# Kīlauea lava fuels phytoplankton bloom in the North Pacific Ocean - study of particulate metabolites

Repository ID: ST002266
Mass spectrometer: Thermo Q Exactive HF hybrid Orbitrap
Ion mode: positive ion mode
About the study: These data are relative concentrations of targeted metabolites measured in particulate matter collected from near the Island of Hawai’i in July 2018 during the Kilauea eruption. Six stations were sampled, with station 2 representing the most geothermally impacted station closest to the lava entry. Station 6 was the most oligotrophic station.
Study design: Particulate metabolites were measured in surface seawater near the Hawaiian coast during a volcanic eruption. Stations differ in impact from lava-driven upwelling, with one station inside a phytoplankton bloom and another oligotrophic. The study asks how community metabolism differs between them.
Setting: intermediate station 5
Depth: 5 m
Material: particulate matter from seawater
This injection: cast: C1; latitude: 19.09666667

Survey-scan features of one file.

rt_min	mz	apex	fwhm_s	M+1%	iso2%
12.22	112.037	3.3e4	7	-	-
12.23	102.092	8.1e4	1	-	-
12.24	91.030	1.4e5	189	-	-
12.24	111.021	5.0e5	12	-	-
12.26	211.988	6.3e4	166	-	-
12.27	102.028	6.0e4	20	-	-
12.27	197.020	5.3e4	13	-	-
12.28	271.275	8.5e5	3	18	-
12.28	202.004	6.0e4	258	-	-
12.29	222.623	5.2e4	5	-	-
12.30	188.563	9.8e4	37	-	-
12.30	111.538	3.7e4	3	-	-
12.31	95.050	7.6e4	33	-	-
12.32	103.956	2.0e5	3	-	-
12.32	122.539	4.1e4	6	-	-
12.32	102.092	9.0e4	8	-	-
12.32	122.557	3.4e4	6	-	-
12.34	111.538	3.4e4	3	-	-
12.35	102.027	5.8e4	9	-	-
12.35	394.828	4.0e4	129	-	-
12.35	218.157	3.8e4	4	-	-
12.35	124.041	7.5e4	3	-	-
12.37	122.556	4.0e4	10	-	-
12.38	214.983	3.3e4	28	-	-
12.38	199.988	3.6e5	18	-	-
12.38	156.991	1.3e5	5	-	-
12.38	111.538	4.1e4	3	-	-
12.39	284.295	2.5e5	3	19	-
12.39	102.092	8.6e4	2	-	-
12.40	326.840	1.1e5	310	-	-
12.42	103.956	2.1e5	9	-	-
12.42	111.538	3.9e4	5	-	-
12.43	124.041	7.1e4	4	-	-
12.43	131.035	4.3e4	7	-	-
12.43	111.021	5.1e5	8	-	-
12.44	102.092	8.9e4	8	-	-
12.44	122.539	3.9e4	2	-	-
12.46	156.991	1.2e5	5	-	-
12.46	129.536	3.3e4	24	-	-
12.46	111.021	3.6e5	2	-	-
12.48	111.522	5.2e4	62	-	-
12.49	131.035	5.1e4	3	-	-
12.51	131.035	3.4e4	2	-	-
12.51	209.077	5.4e4	6	-	-
12.52	144.971	4.6e4	4	-	-
12.52	144.994	4.3e4	4	-	-
12.52	122.538	4.2e4	4	-	-
12.52	111.538	3.2e4	5	-	-
12.52	222.622	4.7e4	9	-	-
12.53	111.021	4.8e5	5	-	-
12.53	222.624	3.6e4	5	-	-
12.54	172.956	4.0e5	8	-	-
12.54	103.956	2.3e5	10	-	-
12.54	102.092	8.4e4	3	-	-
12.55	310.311	4.1e4	3	-	-
12.56	131.035	4.4e4	5	-	-
12.56	156.991	1.3e5	7	-	-
12.57	130.533	3.6e5	375	-	-
12.57	124.041	9.3e4	6	-	-
12.57	122.556	3.8e4	5	-	-
12.58	199.988	3.5e5	83	-	-
12.59	111.021	4.5e5	4	-	-
12.60	143.060	2.7e5	398	-	-
12.60	102.092	9.3e4	22	-	-
12.61	98.513	2.7e5	51	-	-
12.61	108.023	5.8e4	75	-	-
12.64	131.035	3.5e4	2	-	-
12.65	156.991	1.2e5	13	-	-
12.65	172.956	4.2e5	6	-	-
12.66	111.021	4.4e5	7	-	-
12.67	197.020	5.1e4	31	-	-
12.68	111.021	3.9e5	2	-	-
12.68	209.077	4.8e4	13	-	-
12.68	111.538	3.6e4	5	-	-
12.70	144.993	4.9e4	7	-	-
12.70	674.463	3.9e5	3	47	11
12.70	297.279	1.2e5	3	21	-
12.70	601.374	5.7e4	3	41	-
12.71	103.956	2.2e5	5	-	-
12.71	545.312	9.8e4	3	36	-
12.71	657.437	7.7e4	3	45	-
12.71	679.418	4.7e4	3	-	-
12.71	489.249	4.1e4	3	-	-
12.71	111.538	3.8e4	3	-	-
12.71	323.185	3.7e4	2	-	-
12.71	360.311	3.2e4	3	-	-
12.71	214.983	3.4e4	32	-	-
12.72	122.556	4.0e4	7	-	-
12.73	384.347	2.7e5	3	26	-
12.73	244.191	3.9e4	3	-	-
12.74	91.030	1.3e5	3	-	-
12.74	226.180	3.5e4	4	-	-
12.74	338.342	2.4e5	3	24	-
12.74	228.196	8.6e4	3	-	-
12.75	172.956	4.2e5	7	-	-
12.75	132.035	5.6e4	33	-	-
12.76	111.538	3.3e4	13	-	-
12.78	115.060	3.9e4	4	-	-
12.81	124.041	8.6e4	6	-	-
12.81	95.050	6.9e4	19	-	-
